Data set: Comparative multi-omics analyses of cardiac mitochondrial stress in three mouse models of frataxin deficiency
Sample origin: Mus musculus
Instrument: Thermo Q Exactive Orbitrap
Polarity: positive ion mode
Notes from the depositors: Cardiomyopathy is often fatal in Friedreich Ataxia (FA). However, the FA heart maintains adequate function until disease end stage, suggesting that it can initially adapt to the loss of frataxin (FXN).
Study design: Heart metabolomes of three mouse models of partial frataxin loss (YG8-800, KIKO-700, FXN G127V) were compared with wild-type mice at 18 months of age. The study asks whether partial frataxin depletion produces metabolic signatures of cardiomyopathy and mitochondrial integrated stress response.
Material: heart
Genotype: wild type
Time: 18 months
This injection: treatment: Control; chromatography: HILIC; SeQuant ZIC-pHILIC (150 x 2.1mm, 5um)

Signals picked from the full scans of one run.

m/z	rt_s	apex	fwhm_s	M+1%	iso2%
162.101	533	3.5e5	6	-	-
165.119	533	1.8e5	10	-	-
103.039	533	1.2e5	12	-	-
185.165	533	8.8e4	17	-	-
104.101	534	2.3e5	10	-	-
97.040	534	1.6e5	65	-	-
144.065	534	1.1e5	16	-	-
212.128	534	1.1e5	10	-	-
104.100	534	1.0e5	7	-	-
94.052	534	7.3e4	6	-	-
249.217	535	9.9e4	5	-	-
332.254	535	6.9e4	5	-	-
243.183	537	5.1e5	5	-	-
221.186	537	1.7e5	6	-	-
245.180	537	1.5e5	5	-	-
207.078	537	1.4e5	24	-	-
270.202	537	1.1e5	5	-	-
292.035	537	7.4e4	16	-	-
72.081	537	7.3e4	4	-	-
140.002	537	6.7e4	16	-	-
107.967	537	5.1e4	44	-	-
126.102	538	4.0e5	4	-	-
123.044	538	1.8e5	12	-	-
147.044	538	1.1e5	10	-	-
147.117	538	7.6e4	6	-	-
118.065	538	7.5e4	11	-	-
146.124	538	5.8e4	7	-	-
166.086	538	5.1e4	46	-	-
226.045	539	3.9e5	11	13	-
184.045	539	1.2e5	34	-	-
119.049	539	1.2e5	9	-	-
368.056	539	1.1e5	12	21	-
164.067	539	6.2e4	23	-	-
248.026	539	4.5e4	10	-	-
437.133	539	3.9e4	6	-	-
181.014	539	3.7e4	20	-	-
758.220	539	3.5e4	23	-	-
148.121	539	3.4e4	5	-	-
450.059	539	3.3e4	8	-	-
208.075	540	1.9e5	28	-	-
305.098	540	1.8e5	11	13	-
102.091	540	1.7e5	23	-	-
327.080	540	1.3e5	11	32	-
140.037	540	8.9e4	7	-	-
265.111	540	7.2e4	11	-	-
308.047	540	6.4e4	12	-	-
304.175	540	5.0e4	49	-	-
168.051	540	4.7e4	6	-	-
429.100	540	4.6e4	7	-	-
489.109	540	4.5e4	7	-	-
536.164	540	4.0e4	7	-	-
223.107	540	3.6e4	6	-	-
311.022	540	3.0e4	9	-	-
144.102	542	1.9e5	9	-	-
222.055	542	1.7e5	29	-	-
109.076	542	1.6e5	5	-	-
291.191	542	9.9e4	9	-	-
226.073	542	4.9e4	24	-	-
351.125	542	4.8e4	8	-	-
183.061	543	2.1e5	30	-	-
100.112	543	9.5e4	13	-	-
201.087	543	8.3e4	11	-	-
241.049	543	7.0e4	37	-	-
146.019	543	6.4e4	23	-	-
224.088	543	5.8e4	17	-	-
186.995	543	4.3e4	18	-	-
246.181	543	3.3e4	11	-	-
284.003	543	3.0e4	9	-	-
185.059	543	2.8e4	17	-	-
167.048	544	4.4e5	100	-	-
181.028	544	3.9e5	136	-	-
104.992	544	1.9e5	42	-	-
222.005	544	4.9e4	25	-	-
261.144	544	4.5e4	8	-	-
223.041	544	4.5e4	14	-	-
180.101	544	3.3e4	11	-	-
249.001	544	3.3e4	22	-	-
248.005	544	3.0e4	10	-	-
225.072	545	4.0e5	33	-	-
109.076	545	3.1e5	6	-	-
198.112	545	7.5e4	43	-	-
180.159	545	6.8e4	54	-	-
244.129	545	6.6e4	10	-	-
199.001	545	5.6e4	27	-	-
156.102	545	4.7e4	10	-	-
202.056	545	3.6e4	31	-	-
141.102	545	3.5e4	17	-	-
179.053	545	3.1e4	13	-	-
168.946	545	2.9e4	13	-	-
161.092	547	2.1e5	10	-	-
84.081	547	1.5e5	10	-	-
127.099	547	8.0e4	9	-	-
134.117	547	7.3e4	20	-	-
176.139	547	7.3e4	18	-	-
122.096	547	4.5e4	46	-	-
189.134	548	1.7e5	15	-	-
276.155	548	1.2e5	10	-	-
180.105	548	1.2e5	40	-	-
134.081	549	6.3e4	11	-	-
111.092	549	4.0e4	42	-	-
121.039	549	3.6e4	11	-	-
192.123	551	5.2e4	17	-	-
231.028	551	4.8e4	10	-	-
315.091	551	3.7e4	10	-	-
334.086	551	3.5e4	8	-	-
70.065	551	3.2e4	17	-	-
254.048	551	2.8e4	9	-	-
171.090	552	3.0e5	12	7	-
214.056	552	2.1e5	10	-	-
88.076	552	2.0e5	17	-	-
170.969	552	1.9e5	10	-	-
203.102	552	7.8e4	13	-	-
96.068	552	7.5e4	10	-	-
293.109	552	7.3e4	9	-	-
127.086	552	6.6e4	47	-	-
381.180	552	5.1e4	9	-	-
340.054	552	4.2e4	5	-	-
252.082	552	3.7e4	11	-	-
230.113	552	3.5e4	10	-	-
318.073	552	3.5e4	6	-	-
383.141	552	3.4e4	5	-	-
188.128	552	3.3e4	13	-	-
272.014	552	3.0e4	6	-	-
362.036	552	2.8e4	5	-	-
339.177	552	2.8e4	5	-	-
153.066	553	1.1e5	13	-	-
211.996	553	4.4e4	10	-	-
141.066	553	4.2e4	46	-	-
97.076	553	4.0e4	45	-	-
139.087	553	3.4e4	41	-	-
317.174	553	3.4e4	9	-	-
204.123	554	3.0e5	45	10	-
100.039	554	3.3e4	39	-	-
248.149	554	3.0e4	14	-	-
122.071	556	1.6e5	20	-	-
157.061	556	1.3e5	10	-	-
146.165	556	1.1e5	35	-	-
178.107	556	9.7e4	14	-	-
147.076	556	8.3e4	12	-	-
168.077	556	7.9e4	27	-	-
154.086	556	7.6e4	15	-	-
444.092	556	7.0e4	9	-	-
116.107	556	6.9e4	37	-	-
270.148	556	5.3e4	32	-	-
195.123	556	4.3e4	41	-	-
137.046	556	4.2e4	43	-	-
117.102	556	3.5e4	36	-	-
288.144	556	3.5e4	12	-	-
129.102	556	3.2e4	39	-	-
112.076	556	3.1e4	32	-	-
213.098	557	2.9e5	62	-	-
204.098	557	1.9e5	12	8	-
101.071	557	1.3e5	52	-	-
140.082	557	8.4e4	20	-	-
219.071	557	7.6e4	10	-	-
417.150	557	4.2e4	12	-	-
386.239	557	3.9e4	18	-	-
197.089	558	3.6e5	10	7	-
113.071	558	7.2e4	50	-	-
146.081	558	5.2e4	35	-	-
201.052	558	3.1e4	9	-	-
282.068	560	9.9e4	14	13	16
143.081	560	7.1e4	39	-	-
378.132	560	6.9e4	9	-	-
277.089	560	5.1e4	9	-	-
304.050	560	4.7e4	16	-	-
213.063	560	4.0e4	8	-	-
169.097	560	2.8e4	38	-	-
203.015	561	3.3e5	12	5	-
203.139	561	2.3e5	11	10	-
250.051	561	1.4e5	26	8	-
307.100	561	5.5e4	11	-	-
345.026	561	5.4e4	16	-	-
263.023	561	4.8e4	12	-	-
225.121	561	4.4e4	8	-	-
218.113	561	3.7e4	16	-	-
218.989	561	2.9e4	13	-	-
162.087	562	5.4e4	12	-	-
260.974	562	3.5e4	13	-	-
236.072	564	4.1e4	38	-	-
120.055	564	3.8e4	40	-	-
140.068	564	3.2e4	19	-	-
238.992	564	3.0e4	12	-	-
174.112	565	1.7e5	11	8	15
282.083	565	3.6e4	9	-	-
153.066	565	3.1e4	7	-	-
205.068	566	1.7e5	13	-	-
170.048	566	5.2e4	9	-	-
80.948	566	4.9e4	27	-	-
407.110	566	4.3e4	11	-	-
230.113	566	3.9e4	8	-	-
117.066	568	2.4e5	12	-	-
96.044	568	5.8e4	41	-	-
191.102	568	5.4e4	8	-	-
260.171	568	4.9e4	13	-	-
263.160	568	4.0e4	11	-	-
422.159	568	4.0e4	20	-	-
207.097	568	3.4e4	11	-	-
89.071	568	3.1e4	36	-	-
168.123	568	3.0e4	36	-	-
